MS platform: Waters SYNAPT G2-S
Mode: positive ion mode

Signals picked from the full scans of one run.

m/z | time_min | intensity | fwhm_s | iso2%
160.965 | 0.09 | 2.9e2 | 5 | -
207.984 | 0.11 | 1.8e2 | 5 | -
275.889 | 0.12 | 1.3e2 | 15 | -
158.003 | 0.14 | 2.4e2 | 5 | -
220.112 | 0.16 | 1.7e2 | 5 | -
192.940 | 0.16 | 1.1e2 | 7 | -
179.991 | 0.16 | 7.3e1 | 15 | -
331.844 | 0.16 | 6.7e1 | 6 | -
101.940 | 0.16 | 6.5e1 | 5 | -
127.039 | 0.17 | 2.7e2 | 7 | -
229.142 | 0.17 | 9.8e1 | 9 | -
392.818 | 0.17 | 9.7e1 | 12 | -
111.969 | 0.17 | 6.5e1 | 9 | -
174.993 | 0.21 | 1.2e2 | 6 | -
144.035 | 0.21 | 9.0e1 | 12 | -
195.914 | 0.23 | 2.6e2 | 5 | -
279.863 | 0.23 | 1.0e2 | 8 | -
144.102 | 0.24 | 1.3e2 | 12 | -
136.062 | 0.26 | 1.9e2 | 5 | -
163.040 | 0.26 | 1.9e2 | 21 | -
129.015 | 0.26 | 1.6e2 | 12 | -
130.978 | 0.26 | 1.4e2 | 22 | -
165.038 | 0.26 | 1.3e2 | 13 | -
172.976 | 0.26 | 8.4e1 | 9 | -
218.930 | 0.31 | 1.2e2 | 16 | -
158.966 | 0.31 | 6.5e1 | 12 | -
209.940 | 0.34 | 2.3e2 | 14 | -
168.956 | 0.34 | 1.0e2 | 11 | -
262.860 | 0.34 | 6.0e1 | 20 | -
201.887 | 0.36 | 2.5e2 | 9 | -
183.114 | 0.36 | 7.0e1 | 9 | -
112.956 | 0.36 | 6.9e1 | 10 | -
159.019 | 0.37 | 1.1e2 | 16 | -
222.962 | 0.37 | 9.6e1 | 12 | -
177.127 | 0.37 | 9.5e1 | 5 | -
194.120 | 0.39 | 3.5e2 | 8 | -
136.922 | 0.39 | 1.3e2 | 24 | -
177.949 | 0.39 | 8.2e1 | 7 | -
195.912 | 0.41 | 3.9e2 | 24 | -
247.894 | 0.41 | 1.3e2 | 16 | -
241.018 | 0.41 | 6.2e1 | 12 | -
158.961 | 0.43 | 1.0e2 | 24 | -
268.911 | 0.43 | 9.5e1 | 22 | -
110.009 | 0.44 | 1.5e3 | 7 | -
141.959 | 0.44 | 9.0e2 | 4 | -
113.964 | 0.44 | 8.9e2 | 9 | -
230.891 | 0.44 | 7.7e2 | 4 | -
274.948 | 0.44 | 6.7e2 | 5 | -
125.986 | 0.44 | 4.9e2 | 4 | -
143.042 | 0.44 | 3.8e2 | 4 | -
139.988 | 0.44 | 3.5e2 | 4 | -
218.910 | 0.44 | 3.4e2 | 10 | -
101.021 | 0.44 | 2.9e2 | 4 | -
115.967 | 0.44 | 2.7e2 | 12 | -
101.987 | 0.44 | 2.6e2 | 7 | -
160.964 | 0.44 | 2.6e2 | 12 | -
344.874 | 0.44 | 1.9e2 | 6 | -
282.905 | 0.44 | 1.5e2 | 7 | -
159.967 | 0.44 | 1.1e2 | 7 | -
354.872 | 0.44 | 8.4e1 | 10 | -
114.959 | 0.46 | 1.7e2 | 13 | -
150.113 | 0.46 | 1.0e2 | 16 | -
137.965 | 0.46 | 9.8e1 | 17 | -
165.091 | 0.46 | 8.5e1 | 10 | -
220.935 | 0.48 | 5.1e2 | 7 | -
229.142 | 0.48 | 9.9e1 | 8 | -
275.888 | 0.48 | 9.7e1 | 14 | -
149.014 | 0.49 | 1.8e2 | 13 | -
102.980 | 0.49 | 5.4e1 | 9 | -
209.939 | 0.51 | 2.8e2 | 3 | -
144.102 | 0.51 | 2.1e2 | 8 | -
365.106 | 0.51 | 9.4e1 | 6 | -
245.893 | 0.51 | 5.6e1 | 10 | -
136.062 | 0.53 | 2.2e2 | 5 | -
194.953 | 0.53 | 1.5e2 | 21 | -
168.956 | 0.53 | 5.7e1 | 7 | -
126.973 | 0.55 | 1.2e2 | 7 | -
204.889 | 0.55 | 1.0e2 | 12 | -
177.968 | 0.55 | 8.9e1 | 12 | -
102.014 | 0.57 | 2.1e2 | 9 | -
207.986 | 0.57 | 1.7e2 | 12 | -
172.976 | 0.57 | 7.9e1 | 9 | -
190.933 | 0.59 | 1.6e2 | 13 | -
146.030 | 0.59 | 9.4e1 | 11 | -
139.963 | 0.59 | 6.6e1 | 7 | -
166.960 | 0.61 | 2.8e2 | 12 | -
151.923 | 0.63 | 2.0e2 | 8 | -
192.946 | 0.63 | 1.3e2 | 7 | -
157.963 | 0.63 | 1.2e2 | 11 | -
114.972 | 0.63 | 1.1e2 | 21 | -
173.079 | 0.64 | 2.2e2 | 5 | -
208.980 | 0.64 | 1.9e2 | 8 | -
321.887 | 0.64 | 1.4e2 | 12 | -
209.940 | 0.64 | 1.3e2 | 4 | -
133.064 | 0.64 | 8.7e1 | 9 | -
140.961 | 0.64 | 8.7e1 | 27 | -
236.938 | 0.66 | 2.2e2 | 5 | -
218.913 | 0.66 | 6.6e1 | 8 | -
130.967 | 0.68 | 1.1e2 | 15 | -
297.145 | 0.68 | 9.6e1 | 24 | -
